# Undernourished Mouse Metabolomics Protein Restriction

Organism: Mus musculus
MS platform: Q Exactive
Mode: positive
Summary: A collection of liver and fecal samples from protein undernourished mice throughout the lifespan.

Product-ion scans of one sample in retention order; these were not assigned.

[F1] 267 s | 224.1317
58.066 12
60.082 8
77.040 4
79.055 33
91.055 19
93.071 80
95.050 7
107.087 5
113.965 4
119.051 7
121.066 22
121.103 5
165.057 35
224.131 100

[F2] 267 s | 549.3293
95.087 22
105.071 15
126.024 100
145.103 16
157.104 29
183.120 18
209.135 37
227.146 23
235.152 17
317.230 20
335.242 44
460.257 77
478.269 50
496.279 26

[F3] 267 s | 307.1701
81.071 13
124.078 48
126.093 6
136.078 47
138.093 45
152.073 9
164.073 100
166.089 16
182.084 27
184.099 9
289.158 11

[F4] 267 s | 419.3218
57.071 47
71.087 100
85.102 55
121.030 4
127.150 7
149.025 76

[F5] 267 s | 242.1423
55.055 6
69.035 19
69.071 5
83.050 92
107.087 4
112.077 5
139.114 86
140.073 7
167.109 100
168.067 5

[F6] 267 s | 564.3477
55.055 6
72.082 100
128.109 5
171.151 7
173.131 6
183.115 14
199.147 5
201.126 5
265.158 4
282.185 17
300.196 8
371.269 4
399.264 4

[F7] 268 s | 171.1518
55.055 27
69.071 6
72.045 95
83.087 32
86.097 5
89.072 100
89.941 5
100.113 6
107.087 7
111.082 9
125.098 7
130.968 7
148.979 12
171.152 88

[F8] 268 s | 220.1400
55.019 5
55.055 52
61.012 32
67.055 7
69.034 7
69.071 6
81.071 9
83.087 35
97.103 76
107.087 12
115.059 7
125.098 78
143.109 22
203.113 100

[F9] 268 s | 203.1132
55.019 6
55.055 100
61.012 43
67.055 11
69.034 8
69.071 13
73.029 8
79.055 11
81.071 15
83.087 52
97.103 97
107.087 14
125.098 67
143.109 8

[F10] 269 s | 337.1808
108.082 4
124.077 21
136.078 56
164.073 100
182.084 78

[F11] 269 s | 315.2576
55.055 18
69.071 41
81.071 24
83.050 14
93.071 34
95.087 21
97.066 17
97.102 20
121.103 66
139.114 65
149.098 20
185.120 17
203.131 100
259.193 42

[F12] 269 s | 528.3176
55.055 19
61.012 15
70.066 11
83.087 26
86.097 7
97.103 44
125.098 52
126.093 10
143.109 12
166.088 6
203.113 100
220.139 74
291.173 6
309.186 8

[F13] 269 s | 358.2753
86.098 100
199.183 35
227.179 18
245.190 4

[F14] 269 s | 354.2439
55.055 57
83.087 94
117.987 5
124.078 5
126.093 98
135.001 5
138.093 16
166.089 55
184.099 25
191.928 4
291.174 100
309.184 55
319.153 5

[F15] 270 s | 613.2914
81.071 13
95.087 12
107.087 15
119.087 13
126.024 100
145.103 13
147.119 13
159.119 13
209.136 18
319.247 14
337.256 21
462.273 67
480.284 42
498.295 19

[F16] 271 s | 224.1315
58.066 13
60.082 10
73.066 16
77.039 5
79.055 28
91.055 25
93.071 73
95.050 5
119.051 9
121.066 22
121.103 4
126.024 5
165.057 34
224.131 100

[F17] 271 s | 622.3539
69.071 8
85.041 6
86.098 100
136.077 24
146.062 7
227.178 5
231.174 7
233.095 5
251.106 35
279.101 30
392.187 22

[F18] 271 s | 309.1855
55.055 59
83.087 84
95.087 4
126.093 100
138.093 23
147.046 7
166.089 57
184.100 18
291.174 57
309.186 7

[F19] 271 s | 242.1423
69.034 16
69.071 26
76.040 11
79.055 11
81.071 9
83.050 79
93.071 8
99.045 10
107.087 29
121.103 18
139.114 79
149.098 25
167.109 100
242.142 12

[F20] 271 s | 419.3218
57.071 51
70.066 6
71.087 100
85.102 52
121.031 4
127.150 6
149.025 85

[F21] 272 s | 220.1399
55.019 5
55.055 53
61.012 32
67.055 11
69.035 7
69.071 8
81.071 11
83.087 38
97.103 88
107.087 12
115.059 8
125.098 91
143.109 25
203.113 100

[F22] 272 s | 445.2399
72.082 61
86.098 11
137.062 100
179.073 19
250.147 47
267.174 34
445.238 27

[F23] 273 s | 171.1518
55.055 26
69.071 4
72.045 100
83.087 30
89.072 93
100.113 4
111.082 7
125.098 5
148.979 8
171.151 79

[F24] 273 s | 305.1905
55.055 5
83.087 6
120.082 10
121.090 7
124.077 5
136.077 9
138.093 10
164.073 6
166.089 4
180.104 100
200.110 5
245.131 11
287.142 17
305.189 5

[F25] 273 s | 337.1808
96.082 5
124.077 20
136.078 48
164.073 100
182.084 47
196.099 24

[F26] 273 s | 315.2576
55.055 15
69.071 48
79.055 21
81.071 43
93.071 30
97.066 24
97.102 18
107.087 13
121.103 56
131.087 17
139.114 65
185.120 18
203.130 100
259.193 35

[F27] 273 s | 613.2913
81.071 9
95.087 10
105.071 11
119.087 10
126.024 100
133.103 10
157.104 9
159.119 13
199.151 8
209.135 9
337.256 13
462.273 42
480.284 37
498.295 11

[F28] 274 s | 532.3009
81.071 15
86.098 13
93.071 14
95.087 15
105.071 17
119.087 15
126.024 100
145.103 14
159.119 14
171.119 13
197.136 20
335.241 26
460.259 25
478.266 57

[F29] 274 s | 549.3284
81.071 16
107.087 16
119.087 18
126.024 99
145.103 15
157.103 16
159.119 16
171.119 15
197.135 22
199.151 15
307.246 20
460.256 22
478.268 100
496.278 16

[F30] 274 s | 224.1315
58.066 17
60.082 9
73.066 8
77.039 4
79.055 24
91.055 25
93.071 79
95.050 4
113.965 4
119.051 9
121.066 23
165.057 37
200.975 4
224.131 100

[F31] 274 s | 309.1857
55.055 67
75.051 4
83.087 94
95.087 14
126.093 100
138.093 33
147.047 6
166.089 80
184.100 50
291.174 49
295.165 6
309.185 10

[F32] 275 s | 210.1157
95.087 7
96.082 10
110.061 7
122.098 5
123.082 5
124.077 100
164.109 14
165.093 6
167.096 5
192.105 10
210.115 36

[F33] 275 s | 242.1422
69.034 14
69.071 11
76.040 23
79.055 23
81.071 18
83.050 73
93.071 16
107.087 35
121.103 21
123.118 10
139.114 72
149.098 28
167.109 100
242.143 13

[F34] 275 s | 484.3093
55.055 9
69.071 10
81.071 7
83.061 16
95.062 13
110.073 94
120.083 8
156.079 24
161.001 7
264.076 7
275.807 8
442.740 8
466.296 10
484.306 100

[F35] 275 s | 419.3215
57.071 54
71.087 100
85.102 56
127.150 9
149.025 76

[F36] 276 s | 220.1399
55.019 7
55.055 51
61.012 40
67.055 10
69.034 9
69.071 9
81.071 19
83.087 47
97.103 88
107.087 13
115.059 10
125.098 89
143.109 27
203.113 100

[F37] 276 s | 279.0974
57.071 7
81.071 5
95.087 4
149.025 100
201.049 16
219.060 21
279.097 63

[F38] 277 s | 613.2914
81.071 8
93.071 6
95.087 7
105.071 9
107.087 7
108.013 8
119.087 7
126.024 100
145.103 7
159.119 11
209.135 7
337.256 12
462.273 29
480.284 41

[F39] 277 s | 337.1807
124.077 16
136.078 53
164.073 100
182.084 69
196.100 8

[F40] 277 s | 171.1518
55.055 26
72.045 100
83.087 31
89.072 82
89.941 6
111.082 10
125.098 7
130.968 6
148.979 5
171.152 88

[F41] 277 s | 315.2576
55.055 21
67.055 18
69.071 44
79.055 20
81.071 42
93.071 42
97.066 18
97.103 17
107.087 24
121.103 69
133.066 46
139.114 68
203.130 100
259.195 51

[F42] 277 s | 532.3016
55.055 12
95.087 18
105.071 11
126.024 100
143.087 11
145.103 11
157.103 11
159.119 12
208.067 15
335.241 27
353.252 16
460.255 11
478.267 30
496.278 12

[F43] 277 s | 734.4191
60.045 5
70.066 100
74.061 10
86.098 62
101.072 14
120.082 7
143.120 23
157.100 12
187.147 56
215.142 14
263.142 34
272.164 11
350.176 21
472.282 6

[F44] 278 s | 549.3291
81.071 15
93.071 12
95.087 14
126.024 100
143.088 12
145.103 13
147.119 11
157.103 15
159.119 19
171.119 11
307.245 11
460.256 12
478.267 40
496.278 41

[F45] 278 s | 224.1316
58.066 18
60.082 9
73.066 4
77.040 5
79.055 30
91.056 21
93.071 72
95.051 6
113.965 6
119.051 9
121.066 24
155.976 5
165.057 41
224.131 100

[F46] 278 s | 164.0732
91.056 12
119.051 5
136.078 100
164.073 16

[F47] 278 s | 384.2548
136.078 46
164.073 100
182.084 95

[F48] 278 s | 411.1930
67.055 20
71.086 21
79.055 38
81.071 19
91.055 27
93.071 59
95.087 43
99.082 19
105.071 62
107.087 24
113.097 22
117.071 17
135.082 18
347.193 100

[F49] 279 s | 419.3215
57.071 50
71.087 100
85.102 54
127.150 5
149.025 88

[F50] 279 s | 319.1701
106.067 18
124.078 6
132.083 4
134.062 10
135.070 5
148.078 100
166.088 82
176.073 6
194.084 32
256.100 4
273.163 21
301.158 16
302.107 4
319.169 4

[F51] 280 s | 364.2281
106.067 11
124.077 6
134.062 7
135.070 5
148.078 100
166.088 89
176.073 7
194.084 35
273.163 20
291.174 6
301.158 35
319.169 42

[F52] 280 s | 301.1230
106.066 8
124.077 11
135.070 6
136.077 6
148.078 82
180.104 7
199.126 6
227.085 9
227.121 24
240.092 10
255.116 100
273.163 13
283.111 14
301.121 23

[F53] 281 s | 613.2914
93.071 8
95.087 8
105.071 11
107.087 9
119.087 9
126.024 100
145.103 8
159.119 11
209.135 9
319.247 8
337.256 13
462.273 37
480.284 33
498.295 10

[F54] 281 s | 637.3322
106.066 8
108.082 4
124.077 6
136.077 4
148.078 100
150.093 4
166.089 79
194.084 24
273.164 13
291.174 4
301.159 33
319.169 72

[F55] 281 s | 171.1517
55.055 21
72.045 100
83.087 23
89.072 79
89.941 4
100.113 5
111.082 7
130.968 6
148.979 5
171.151 78

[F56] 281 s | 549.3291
81.071 12
93.071 11
95.087 13
105.071 19
107.087 12
119.087 10
126.024 100
157.103 11
159.119 12
335.240 17
460.257 19
478.269 57
496.279 29
514.289 10

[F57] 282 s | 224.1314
58.066 16
60.082 8
77.040 5
79.055 27
91.056 25
93.071 77
95.050 6
113.965 4
119.051 9
121.067 21
155.977 5
164.073 5
165.057 39
224.131 100

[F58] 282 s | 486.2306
86.097 7
108.046 45
110.073 7
122.062 13
124.078 12
130.116 6
138.093 70
168.068 49
180.105 7
182.084 43
244.099 7
345.148 35
349.144 100
361.144 18

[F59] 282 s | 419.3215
57.071 49
71.087 100
85.102 65
149.025 93

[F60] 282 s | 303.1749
96.082 7
120.082 9
121.090 5
124.077 24
138.094 10
180.104 100
303.174 5
